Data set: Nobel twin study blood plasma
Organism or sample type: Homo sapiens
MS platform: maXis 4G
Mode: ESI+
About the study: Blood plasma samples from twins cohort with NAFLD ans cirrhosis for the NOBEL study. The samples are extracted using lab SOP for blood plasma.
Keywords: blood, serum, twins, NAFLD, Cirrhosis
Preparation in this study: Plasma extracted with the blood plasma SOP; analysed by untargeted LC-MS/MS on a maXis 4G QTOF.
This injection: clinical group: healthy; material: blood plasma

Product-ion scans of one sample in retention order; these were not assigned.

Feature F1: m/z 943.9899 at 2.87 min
strong (>30%): 943.9876
medium (5-30%): 152.0733 201.0342 271.0873 285.1712 294.1590 311.1473 346.0052 370.1705 373.1780 376.7874 376.8370 449.9527 464.2306 466.1268 481.0517 590.7047 602.9990 616.0192 656.0684 668.0854 729.2737 745.4504 749.9886 758.8104 792.6566 864.0477 880.0178

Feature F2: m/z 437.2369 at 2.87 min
strong (>30%): 437.2355
medium (5-30%): 95.0881 110.0692 136.0768 164.0836 165.0587 178.9621 194.9821 205.0869 220.1014 221.1094 255.0503 263.1494 271.1577 321.0645 322.9386 333.2007 334.7119 337.2028 339.0287 342.0557 353.0730 394.1816 394.2465 395.2488 413.2924 419.2004 422.2082

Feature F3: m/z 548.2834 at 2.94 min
strong (>30%): 548.2855
medium (5-30%): 84.0800 98.0708 120.0798 129.1029 131.0018 154.0967 155.0817 155.1161 170.0401 171.1101 183.1203 196.1126 338.1580 375.1170 445.2436 465.7219 486.7703 490.8927 498.4909 504.2845 505.3001 510.7494 519.8779 527.4900 536.9908 538.9875 542.3524

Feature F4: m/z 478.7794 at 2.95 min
strong (>30%): 86.0965 89.0588 165.0574 478.7817
medium (5-30%): 84.0421 99.0560 106.0519 110.0719 113.0666 127.0929 129.1009 133.0845 143.0428 155.0871 177.1138 184.1088 185.0975 186.1129 208.8722 235.0521 235.1015 243.1402 263.1316 307.1477 320.0303 333.7025 394.8398 474.9881

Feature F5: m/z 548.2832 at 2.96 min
strong (>30%): 548.2842
medium (5-30%): 84.0795 110.0701 115.9616 120.0819 126.0564 129.1082 141.1006 155.0878 175.9871 306.0341 312.9859 357.2285 379.0569 383.2667 446.2423 447.2174 465.7207 466.2417 487.2601 498.5018 504.2856 507.4999 519.0102 526.9965 527.4868 535.4982 537.2557

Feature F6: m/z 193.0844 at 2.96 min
strong (>30%): 193.0851
medium (5-30%): 83.0197 109.9597 128.9509 131.9999 133.0049 135.0524 136.0461 139.0671 160.0567 165.0119 168.9466 170.0595 174.1515 182.0042

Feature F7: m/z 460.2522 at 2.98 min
strong (>30%): 84.0808 110.0721 120.0812 136.0751 171.1103 174.0837 191.0012 191.1473 193.0804 197.0536 203.0583 204.9344 208.9793 216.1227 223.1511 225.0441 246.1309 247.1414 251.1590 282.1182 283.0404 284.1456 323.0807 357.9704 359.2543 398.4433 422.9395 443.2163

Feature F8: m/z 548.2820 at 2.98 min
strong (>30%): 115.9574 155.1156 211.1438 465.7188 507.4966 526.9902 548.2855
medium (5-30%): 86.0313 102.0963 106.0520 125.1082 131.0677 152.0813 156.0772 161.0994 226.1196 268.1175 324.1444 341.1634 368.1534 402.2280 440.0901 466.2258 476.2950 486.2660 510.1880 519.0078 535.9836

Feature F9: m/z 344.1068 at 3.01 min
strong (>30%): 119.0602 154.0325 226.0556 344.1097
medium (5-30%): 100.9921 109.0547 110.0693 120.0642 139.0360 141.0201 149.0837 152.0175 153.9675 156.0328 185.0136 205.0987 215.0201 223.1169 229.9014 257.0262 263.9052 266.0066 285.0282 311.1228 323.1678 326.1350 332.1910 335.6683

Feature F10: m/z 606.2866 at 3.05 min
strong (>30%): 606.2909
medium (5-30%): 115.0878 120.0790 121.0828 136.0750 152.0826 169.0618 180.0777 182.0844 195.1110 239.1027 253.1304 281.1219 285.0961 295.0003 353.2062 415.2268 417.2390 431.7217 472.2254 525.3257 544.2411 562.3023 563.5531 574.2999 575.3047 603.7869 604.2989

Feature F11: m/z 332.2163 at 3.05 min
strong (>30%): 120.0818 173.1273 201.1246
medium (5-30%): 86.0956 103.0535 113.0752 129.1020 149.0609 158.0966 174.1464 193.1447 196.9251 199.1299 202.1262 220.9983 221.1343 227.1723 230.0775 245.1234 255.0334 263.0396 265.1778 272.1416 280.9487 291.0957 294.3416 295.1816 330.2209

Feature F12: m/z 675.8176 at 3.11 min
strong (>30%): 101.0706 121.0302 126.0537 130.0670 155.0833 164.0631 175.1213 188.1429 213.0967 215.1416 225.1264 242.0789 261.1054 262.1109 330.0370 354.1729 392.9180 411.9240 486.2001 532.2435 593.3669 600.9787 603.7845 605.3268 631.7914 645.3237 649.3458 671.3409

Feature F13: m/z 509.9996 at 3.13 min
strong (>30%): 86.0982 106.0506 110.0714 127.0874 136.0705 155.0815 163.0708 165.0649 166.0509 168.9287 174.0054 174.0854 182.0809 197.1060 213.0986 216.0938 272.1792 287.1437 341.0609 348.4023 352.1566 353.1461 451.4967 452.7551 475.8243 485.2020 498.6764 504.2485

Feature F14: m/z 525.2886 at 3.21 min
strong (>30%): 525.2881
medium (5-30%): 86.0953 104.0575 110.0709 120.0712 129.1033 143.1194 166.0848 187.1037 203.1075 216.9876 227.0596 242.0759 263.1837 281.1044 306.1641 312.1836 396.1989 454.7443 457.5597
weak (<5%): 243.0053 367.0770 415.8378 425.1578 460.4991 482.8795 507.4919 510.2241

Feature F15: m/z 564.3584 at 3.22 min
strong (>30%): 84.0782 86.0959 89.0584 112.0866 131.0705 133.0860 219.0384 225.0926 235.1086 271.9313 304.0134 334.9677 389.0850 442.4810 456.6787 468.2181 477.2576 481.1686 486.6844 497.7941 510.2206 517.6125 521.2611 542.2554 547.3235 548.3295 562.2379 564.3638

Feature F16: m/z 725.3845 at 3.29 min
strong (>30%): 129.1025 159.0939 725.3831
medium (5-30%): 112.0888 130.0822 136.0704 167.0958 173.1312 176.0711 267.9105 305.7077 317.1729 326.9585 349.1558 378.1882 395.2157 408.1695 422.7120 450.2270 480.3011 493.7275 513.4846 544.3167 618.3408 645.3583 658.3237 681.3140 723.8688

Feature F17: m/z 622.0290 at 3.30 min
strong (>30%): 622.0273
medium (5-30%): 245.9347 289.9412 540.0082
weak (<5%): 86.0951 103.0386 126.0600 129.1051 136.0795 159.1116 164.9580 186.9702 210.9222 247.9314 250.9140 269.9360 287.9466 311.9440 349.9748 371.0872 393.9737 413.9763 455.9913 475.9915 477.9872 558.0338 578.0938 618.8560

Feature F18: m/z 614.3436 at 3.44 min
strong (>30%): 614.3464
medium (5-30%): 120.0835 130.0647 156.0657 156.9956 185.0983 201.1246 210.9291 260.1384 296.0884 300.2013 319.1056 355.0779 373.1855 408.1174 471.1158 471.7361 472.4958 483.7223 491.2078 505.1523 509.6968 510.1936 549.1002 550.7580 573.5415 594.8653 611.3199

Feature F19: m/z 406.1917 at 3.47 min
strong (>30%): 128.1084 287.1970 349.6546
medium (5-30%): 86.0963 87.0992 99.0430 102.0906 132.0987 135.0372 137.1354 142.9866 157.0722 159.0957 172.0894 181.0948 186.9848 198.1136 245.1789 255.0898 274.1161 288.1946 297.1533 307.1234 316.0131 321.7967 323.1696 327.8074 335.6527

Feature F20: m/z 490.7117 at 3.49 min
strong (>30%): 490.7126
medium (5-30%): 110.0694 111.0684 218.9622 293.0612 434.1736
weak (<5%): 83.0603 139.0173 159.1124 168.0501 169.0775 181.0541 196.0927 211.0621 213.1111 219.0587 231.0997 232.0400 241.1247 265.0855 301.0781 327.8150 340.1190 354.1073 362.1006 434.6697 466.1722 488.0356

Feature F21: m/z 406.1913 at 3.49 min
strong (>30%): 128.1082 287.1971
medium (5-30%): 86.0994 115.9567 131.0734 146.1180 172.0084 174.1117 198.0872 220.0381 222.9354 233.0356 245.1926 254.0805 288.2014 289.2151 314.9411 323.1940 324.1490 327.8067 336.1053 342.0903 346.1033 362.0631 363.0570 363.2343 371.2324 373.2081

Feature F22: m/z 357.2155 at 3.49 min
strong (>30%): 143.0965 202.1060 250.1536 357.2140
medium (5-30%): 123.0771 123.1166 130.0637 145.0472 156.1013 158.0743 159.0674 203.1108 216.1239 241.0258 263.1613 296.1534 329.1747
weak (<5%): 118.9917 124.1184 146.9951 171.0351 177.0480 195.1264 216.0882 217.1339 221.1340 288.1726 319.0979

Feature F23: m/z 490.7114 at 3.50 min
strong (>30%): 490.7131
medium (5-30%): 93.0390 110.0728 136.0786 211.1163 255.9685 269.1696 286.1401 297.0571 316.0646 346.0772 348.1285 379.1895 392.2570 395.1626 404.1018 407.0831 425.1838 432.2121 439.1051 452.0866 475.5367 485.7577 486.8965 486.9724
weak (<5%): 198.0454 336.0549 376.0823

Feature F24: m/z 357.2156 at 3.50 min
strong (>30%): 143.0965 250.1548 357.2156
medium (5-30%): 81.0713 84.0812 85.0302 99.0418 123.0820 123.1161 145.0467 156.1033 159.0657 183.1104 197.0765 202.1086 208.0038 216.1215 217.1314 227.1192 228.1337 245.1451 263.1637 271.9955 284.1824 290.1296 291.1908 301.0475 305.1361

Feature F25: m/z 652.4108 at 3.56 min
strong (>30%): 89.0608 177.1130 185.0819 293.1411 311.1665 338.1452 373.0156 484.2447 606.3298 636.3857 649.0560 650.7242 652.4203
medium (5-30%): 163.1002 249.0929 257.1526 304.0725 310.1338 310.1842 462.4643 462.9897 539.5989 540.3278 574.5822 626.8900 635.3897 636.3097 650.3589

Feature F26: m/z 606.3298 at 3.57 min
strong (>30%): 606.3323
medium (5-30%): 84.0824 86.0957 110.0711 136.0750 159.0931 225.1680 324.1501 390.2268 396.7109 407.2509 440.7215 475.2379 484.7455 485.2530 488.2277 531.7673 532.2856 532.7906 540.7839 541.2858 604.2796
weak (<5%): 177.1396 182.0821 484.2453 539.5827 563.2509 594.3229

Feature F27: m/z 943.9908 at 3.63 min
strong (>30%): 110.0726 943.9894
medium (5-30%): 116.9502 129.0967 155.0821 201.0876 201.1215 213.1045 222.1243 257.9768 269.1031 291.0319 324.1496 351.2111 362.7843 383.8472 418.1989 496.5032 512.7381 627.2524 640.3993 685.3836 786.7336 792.0211 850.8807 880.4474 940.5020 942.4738

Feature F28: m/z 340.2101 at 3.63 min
strong (>30%): 89.0606
medium (5-30%): 80.0553 87.0447 90.0646 91.0650 102.0793 124.0775 133.0849 146.0979 151.0753 155.0977 165.0494 167.0822 168.9243 177.1099 198.0934 221.1390 223.1476 225.0624 244.9617 247.0889 257.9999 261.0258 261.9804 293.1811 313.9366 323.1017 324.1035

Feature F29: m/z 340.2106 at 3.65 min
strong (>30%): 89.0595 133.0875 155.1001 177.1114
medium (5-30%): 80.0542 84.9636 120.0896 124.0820 163.1463 164.0412 167.9993 177.0015 184.0728 185.0179 205.0148 211.0126 212.9482 215.0348 222.8940 227.0497 239.1527 240.1031 241.0811 251.9819 263.0443 265.1647 279.1178 334.9966

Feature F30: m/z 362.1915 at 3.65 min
strong (>30%): 362.1933
medium (5-30%): 80.0514 89.0574 123.1189 125.0976 132.1009 134.0848 134.9714 142.0886 155.0918 159.0892 160.0765 175.0359 177.1082 180.0781 180.1396 187.0682 225.1073 243.9984 250.8042 261.1242 273.1306 273.9841 288.0514 290.1282 299.1452 344.1308 359.6863

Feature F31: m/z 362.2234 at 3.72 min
strong (>30%): 89.0591 177.1134 255.1244 299.1385
medium (5-30%): 90.0634 123.1144 124.0807 128.8327 133.0837 142.0732 168.0868 183.1601 184.0734 186.1177 196.1123 198.1266 211.0847 216.1189 227.0821 239.1126 252.1467 271.1005 284.1146 298.1593 300.1442 301.1261 307.1078 360.2457

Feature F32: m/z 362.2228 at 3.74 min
strong (>30%): 89.0599 133.0856 299.1387
medium (5-30%): 80.0554 87.0966 102.0682 123.0827 124.0853 132.1062 155.0970 163.0753 164.0715 164.1041 167.9745 177.1125 179.0681 193.1369 199.1210 203.1102 219.1220 225.0743 241.0907 250.1535 282.1132 319.2021 339.9092 343.1311 344.1334

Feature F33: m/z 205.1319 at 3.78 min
strong (>30%): 178.1216 205.1334
medium (5-30%): 77.0045 78.9983 81.0657 95.0336 111.0798 120.9793 135.0244 143.9944 151.0162 170.0033 188.0795
weak (<5%): 98.9864 125.9872 144.9845 145.0872 155.9941 158.9667 163.9522 169.0894 174.9915 186.0439 186.9585 194.0027 201.0466

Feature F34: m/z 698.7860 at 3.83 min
strong (>30%): 120.0811 177.0876
medium (5-30%): 103.0535 121.0847 129.1008 159.0753 171.1156 207.1125 214.1186 230.0798 244.0967 268.1213 306.1454 307.1479 324.1570 337.1494 347.0936 382.1762 383.1712 497.1979 528.2357 537.2188 594.2328 610.7424 637.2590 645.2607 654.2571 654.7607

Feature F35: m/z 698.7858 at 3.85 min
strong (>30%): 120.0816 177.0879
medium (5-30%): 110.0687 121.0851 129.1035 155.0832 159.0773 212.0662 231.0974 235.1055 240.1337 268.1339 324.1555 325.1619 337.1428 382.1786 383.1737 439.2034 464.1863 497.2068 611.2366 640.2626 646.2565 653.1253 665.2615 672.7610 689.7742 690.2897

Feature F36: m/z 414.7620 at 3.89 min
strong (>30%): 89.0608 133.0843 177.1129
medium (5-30%): 90.0647 91.0634 110.0696 118.0020 131.0676 155.0988 164.1093 178.1150 197.0438 210.1150 221.1449 232.1283 239.1542 243.1007 257.8640 265.1700 266.0744 297.0548 315.1645 353.2140 377.1597 390.0985 400.1861 406.2484 413.2072

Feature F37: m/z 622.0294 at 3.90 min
strong (>30%): 622.0278
medium (5-30%): 120.0831 166.0872 245.9359 475.9891 540.0112
weak (<5%): 77.9903 104.0521 167.0841 185.9538 194.0846 212.9155 225.9600 228.1420 229.9217 235.9613 266.9276 267.1514 287.9488 289.9441 290.9235 329.9689 331.9517 393.9788 477.9914 527.7423 541.0146 558.0169

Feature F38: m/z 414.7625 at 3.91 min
strong (>30%): 89.0598 133.0842 166.0876 177.1121 221.1394
medium (5-30%): 102.0700 110.0728 122.0673 124.0836 134.0869 144.0754 155.1007 188.1023 195.1088 202.1327 210.1204 235.1280 239.1528 243.1460 270.9006 280.9833 309.1876 330.1111 332.1226 339.0851 347.1227 373.9656 413.1039

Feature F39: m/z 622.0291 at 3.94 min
strong (>30%): 622.0290
medium (5-30%): 120.0798 166.0860 212.9180 267.9393 287.9493 393.9738 540.0088
weak (<5%): 86.0953 110.0718 181.1054 208.9630 213.0869 226.9225 245.9339 265.9463 268.1294 270.9161 274.9312 280.0825 309.9474 337.1507 351.9628 352.9402 359.1328 371.0261 455.9911 599.2131

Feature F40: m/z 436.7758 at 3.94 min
strong (>30%): 89.0589 133.0876 177.1103 221.1458 435.2232
medium (5-30%): 80.9474 144.0797 166.0717 170.9980 178.1060 178.1232 188.1001 203.0368 207.1193 226.0921 237.0731 240.1392 255.0952 291.0466 307.0831 312.0105 324.1313 337.2143 374.9122 377.0985 403.1786 403.2362 410.8036

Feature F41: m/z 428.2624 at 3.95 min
strong (>30%): 89.0616 133.0846 177.1128
medium (5-30%): 80.0555 102.0660 121.0243 124.0794 137.0343 142.0920 155.0974 164.1132 199.1230 221.1405 229.0767 232.1321 243.1591 248.0859 259.9524 282.9046 283.1064 289.1030 303.9789 365.0582 372.7518 407.1225 423.0930 426.0053 426.4121

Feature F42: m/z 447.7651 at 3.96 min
strong (>30%): 89.0593 119.1313 133.0850 134.0907 177.1122 188.1020 249.1405
medium (5-30%): 143.1257 164.1002 165.0314 200.1324 221.0723 230.1544 233.1479 240.8814 243.1263 262.1862 280.0168 283.1141 284.9438 306.1319 309.0222 333.9478 347.1483 405.0753 413.1867 428.7812 439.2524

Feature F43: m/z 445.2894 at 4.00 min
strong (>30%): 89.0589 133.0850 177.1116
medium (5-30%): 119.1552 127.1087 132.0999 142.9404 158.0760 175.1140 177.9303 188.1029 196.1294 199.1266 210.1093 221.1376 237.0484 243.1487 265.1731 320.0703 359.0825 385.1489 391.9837 412.2417 428.2661 429.2685 436.7804 437.7639 440.2555

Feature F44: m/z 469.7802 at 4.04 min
strong (>30%): 89.0590 133.0872 166.0906 184.0714 210.1182 232.1307 461.2592
medium (5-30%): 103.0367 124.0812 129.1041 132.1015 138.1245 175.0845 183.1011 198.1216 204.0613 221.1149 230.1083 254.1382 262.1175 294.9331 327.0912 328.6610 331.2225 360.2498 397.1829 450.2383 462.7384

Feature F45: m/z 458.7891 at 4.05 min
strong (>30%): 89.0597 133.0854 144.0774 177.1132 188.1017 221.1382 265.1592 457.2360
medium (5-30%): 102.0678 108.9214 134.0900 155.0997 166.0908 185.0308 190.1218 199.1201 248.9112 250.1434 283.1690 286.0465 325.8757 376.1192 396.4559 416.3329 437.2329 441.0476 450.7679 456.7098

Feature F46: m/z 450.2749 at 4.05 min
strong (>30%): 89.0615 124.0825 133.0861 177.1159
medium (5-30%): 80.0551 86.0932 102.0679 117.0927 134.0880 146.0933 155.1041 161.0741 164.1048 181.0647 199.1268 200.1420 203.0698 228.1122 243.1536 292.1045 303.1870 309.2012 390.9680 401.9395 408.1108 424.9227 443.0396 447.2339

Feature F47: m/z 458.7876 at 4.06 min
strong (>30%): 89.0614 133.0882 144.0746 166.0928 177.1204 221.1356
medium (5-30%): 80.0539 102.0673 103.0401 104.1068 124.0805 155.0987 168.0525 169.0684 175.0953 232.1290 239.1473 243.1564 261.1301 318.7973 321.1125 366.0422 379.0131 384.1100 405.1604 450.2719 456.2180 457.2429

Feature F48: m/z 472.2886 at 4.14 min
strong (>30%): 89.0612 133.0840 155.1003 177.1134 221.1403
medium (5-30%): 80.0555 85.0803 86.0979 91.0771 102.0673 108.0469 117.0948 124.0800 185.1683 191.1084 199.1261 243.1599 246.0347 254.1378 279.1585 287.1772 296.1533 309.1830 315.1306 371.8511 383.6895 456.2429 467.3288

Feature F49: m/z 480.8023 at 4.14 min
strong (>30%): 89.0581 133.0857 177.1103 199.1258
medium (5-30%): 137.0046 166.0881 168.1085 200.1312 221.1432 244.9592 249.1186 254.0458 262.0946 264.0557 268.0277 271.1071 282.9417 292.9885 296.9780 305.0651 315.1555 316.9117 353.2225 359.1812 398.2427 429.0636 446.1176 466.2167

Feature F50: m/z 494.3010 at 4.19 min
strong (>30%): 89.0591 102.0676 133.0840 177.1131
medium (5-30%): 80.0518 87.0423 90.0659 146.0961 155.1006 185.1186 187.1452 221.1423 228.1243 243.0875 251.1823 255.1105 265.1891 277.8116 285.0477 313.1138 318.1547 321.1094 358.8278 446.0430 468.7466 472.7858 483.7716 492.2264

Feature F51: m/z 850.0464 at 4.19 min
strong (>30%): 808.0040 808.9994
medium (5-30%): 84.0817 110.0686 129.1032 136.0759 141.0670 171.0782 175.0277 202.0795 213.0932 236.9684 245.0781 248.9177 300.0583 391.9323 393.2432 451.9740 462.2940 585.0176 675.9761 679.8606 712.5721 738.4183 799.8882 816.4626 845.7249 850.0497
